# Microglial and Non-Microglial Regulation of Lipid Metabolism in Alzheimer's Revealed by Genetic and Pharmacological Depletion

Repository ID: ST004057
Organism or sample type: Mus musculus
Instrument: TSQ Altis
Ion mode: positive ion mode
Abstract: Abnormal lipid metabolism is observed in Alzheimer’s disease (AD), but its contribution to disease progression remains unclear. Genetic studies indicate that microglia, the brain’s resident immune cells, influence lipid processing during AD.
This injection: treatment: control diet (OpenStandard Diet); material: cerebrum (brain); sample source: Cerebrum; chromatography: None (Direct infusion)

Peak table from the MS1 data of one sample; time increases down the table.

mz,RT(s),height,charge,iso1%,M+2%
943.1,89,1.7e5,-,-,-
625.9,89,1.6e5,-,-,-
663.7,89,1.2e5,-,-,-
875.5,90,2.1e5,-,-,-
609.6,90,1.7e5,-,-,-
955.8,91,1.8e5,-,-,-
618.4,91,1.4e5,-,-,-
750.7,91,7.1e5,-,-,-
749.8,91,4.2e5,-,-,-
920.2,91,2.2e5,-,-,-
714.9,91,2.0e5,-,-,-
939.0,91,1.9e5,-,-,-
666.3,91,1.4e5,-,-,-
646.1,91,1.2e5,-,-,-
687.2,92,3.3e5,-,-,-
744.9,92,3.0e5,-,-,-
715.6,92,2.6e5,-,-,-
891.5,92,2.3e5,-,-,-
602.6,92,1.7e5,-,-,-
662.9,92,1.7e5,-,-,-
688.3,93,3.1e5,-,-,-
945.9,93,3.1e5,-,-,-
911.1,93,2.0e5,-,-,-
648.4,93,1.9e5,-,-,-
636.3,93,1.7e5,-,-,-
628.0,93,1.4e5,-,-,-
616.2,93,1.3e5,-,-,-
728.3,94,2.8e5,-,-,-
871.6,94,2.7e5,-,-,-
942.2,94,2.2e5,-,-,-
965.3,94,2.2e5,-,-,-
984.4,94,2.1e5,-,-,-
867.9,94,2.1e5,-,-,-
978.2,94,2.0e5,-,-,-
686.3,94,2.0e5,-,-,-
922.3,94,1.9e5,-,-,-
971.4,94,1.9e5,-,-,-
904.0,94,1.8e5,-,-,-
639.8,94,1.5e5,-,-,-
858.2,95,2.7e5,-,-,-
716.2,95,2.2e5,-,-,-
955.1,95,2.0e5,-,-,-
678.1,95,1.8e5,-,-,-
822.4,95,6.8e5,-,-,-
826.5,95,4.3e5,-,-,-
717.7,95,2.6e5,-,-,-
888.3,95,2.5e5,1,87,-
912.4,95,2.4e5,-,-,-
859.8,95,2.3e5,-,-,-
974.9,95,2.1e5,-,-,-
665.1,95,1.7e5,-,-,-
687.6,96,3.3e5,-,-,-
745.1,96,2.8e5,-,-,-
912.7,96,2.8e5,-,-,-
963.9,96,2.6e5,-,-,-
896.0,96,2.6e5,-,-,-
977.0,96,2.4e5,-,-,-
916.6,96,2.3e5,-,-,-
972.5,96,2.3e5,-,-,-
968.9,96,2.2e5,-,-,-
973.0,96,2.1e5,-,-,-
929.3,96,1.9e5,-,-,-
616.7,96,1.6e5,-,-,-
903.1,96,1.5e5,-,-,-
605.9,96,1.5e5,-,-,-
864.7,97,3.7e5,-,-,-
880.0,97,2.6e5,-,-,-
959.1,97,2.5e5,-,-,-
961.3,97,1.9e5,-,-,-
660.3,98,2.0e5,-,-,-
905.2,98,1.8e5,-,-,-
955.4,98,1.8e5,-,-,-
645.0,98,1.7e5,-,-,-
626.9,98,1.2e5,-,-,-
606.7,98,1.2e5,-,-,-
914.3,99,2.7e5,-,-,-
863.7,99,2.5e5,-,-,-
986.6,99,2.1e5,-,-,-
965.8,99,2.0e5,-,-,-
889.6,99,2.3e5,-,-,-
678.4,99,2.1e5,-,-,-
936.1,99,1.9e5,-,-,-
668.0,99,1.5e5,-,-,-
643.8,99,1.4e5,-,-,-
945.4,100,2.9e5,-,-,-
976.5,100,2.3e5,-,-,-
916.2,100,2.3e5,-,-,-
963.3,100,2.0e5,-,-,-
649.6,100,1.5e5,-,-,-
642.6,100,1.2e5,-,-,-
603.4,101,2.3e5,-,-,-
677.6,101,1.9e5,-,-,-
706.0,101,1.6e5,-,-,-
730.2,102,4.9e5,-,-,-
946.0,102,2.7e5,-,-,-
873.5,102,2.6e5,-,-,-
688.5,102,2.5e5,-,-,-
950.2,102,2.0e5,-,-,-
702.8,102,1.9e5,-,-,-
981.6,102,1.9e5,-,-,-
604.8,102,1.8e5,-,-,-
882.0,103,2.4e5,-,-,-
888.7,103,2.3e5,-,-,-
928.8,103,2.1e5,-,-,-
662.6,103,1.9e5,-,-,-
872.0,103,1.8e5,-,-,-
957.2,103,1.8e5,1,91,-
620.5,103,1.7e5,-,-,-
634.4,103,1.7e5,-,-,-
717.8,103,2.5e5,-,-,-
635.3,103,1.8e5,-,-,-
910.4,103,1.7e5,-,-,-
610.1,103,1.6e5,-,-,-
650.2,103,1.4e5,-,-,-
717.1,104,3.2e5,-,-,-
688.8,104,2.7e5,-,-,-
704.2,104,2.5e5,-,-,-
939.7,104,2.2e5,-,-,-
964.9,104,2.1e5,1,79,-
990.8,104,2.0e5,-,-,-
865.3,104,2.0e5,-,-,-
933.1,104,1.8e5,-,-,-
961.0,104,1.8e5,-,-,-
607.9,104,1.4e5,-,-,-
678.7,104,1.3e5,-,-,-
915.4,105,2.5e5,-,-,-
979.7,105,2.3e5,-,-,-
955.8,105,2.2e5,-,-,-
934.9,105,2.0e5,-,-,-
619.4,105,1.7e5,-,-,-
627.6,105,1.5e5,-,-,-
650.6,105,1.5e5,-,-,-
891.2,105,1.5e5,-,-,-
748.8,106,8.5e5,-,-,-
860.1,106,3.2e5,-,-,-
945.6,106,2.9e5,-,-,-
913.2,106,2.5e5,-,-,-
932.5,106,2.3e5,-,-,-
633.6,106,2.3e5,-,-,-
883.4,106,2.3e5,-,-,-
977.7,106,2.1e5,-,-,-
879.1,106,1.9e5,-,-,-
663.0,106,1.9e5,-,-,-
615.8,106,1.6e5,-,-,-
614.4,106,1.6e5,-,-,-
910.7,107,2.2e5,-,-,-
884.2,107,2.1e5,-,-,-
926.9,107,2.0e5,-,-,-
906.1,107,1.9e5,-,-,-
919.9,107,1.8e5,-,-,-
930.7,107,2.4e5,-,-,-
929.8,107,2.3e5,-,-,-
716.8,107,2.2e5,-,-,-
863.0,107,2.1e5,-,-,-
690.7,107,2.1e5,-,-,-
889.2,107,2.1e5,-,-,-
937.3,107,1.9e5,-,-,-
975.3,107,1.8e5,-,-,-
640.2,107,1.5e5,-,-,-
687.9,108,3.2e5,-,-,-
691.1,108,2.8e5,-,-,-
852.9,108,2.5e5,-,-,-
601.1,108,2.3e5,-,-,-
677.0,108,2.2e5,-,-,-
979.2,108,2.1e5,-,-,-
996.4,108,2.0e5,-,-,-
641.0,108,1.5e5,-,-,-
666.0,108,1.4e5,-,-,-
874.2,109,2.5e5,-,-,-
994.5,109,2.0e5,-,-,-
997.4,109,2.0e5,-,-,-
865.8,110,2.9e5,-,-,-
986.5,110,2.4e5,-,-,-
901.2,110,1.7e5,-,-,-
907.4,111,2.4e5,-,-,-
922.4,111,2.2e5,-,-,-
961.9,111,2.2e5,-,-,-
903.6,111,2.2e5,-,-,-
647.2,111,1.9e5,-,-,-
633.9,111,1.9e5,-,-,-
664.5,111,1.4e5,-,-,-
625.9,111,1.3e5,-,-,-
667.7,111,2.3e5,-,-,-
936.0,111,1.7e5,-,-,-
629.8,111,1.5e5,-,-,-
602.8,111,1.1e5,-,-,-
651.2,112,2.4e5,-,-,-
658.8,112,1.7e5,-,-,-
873.0,112,1.7e5,-,-,-
893.4,113,2.4e5,-,-,-
885.0,114,2.3e5,-,-,-
887.3,114,2.0e5,-,-,-
619.1,114,1.8e5,-,-,-
980.8,114,1.8e5,-,-,-
614.8,115,1.8e5,-,-,-
880.3,116,2.2e5,-,-,-
977.2,116,1.8e5,-,-,-
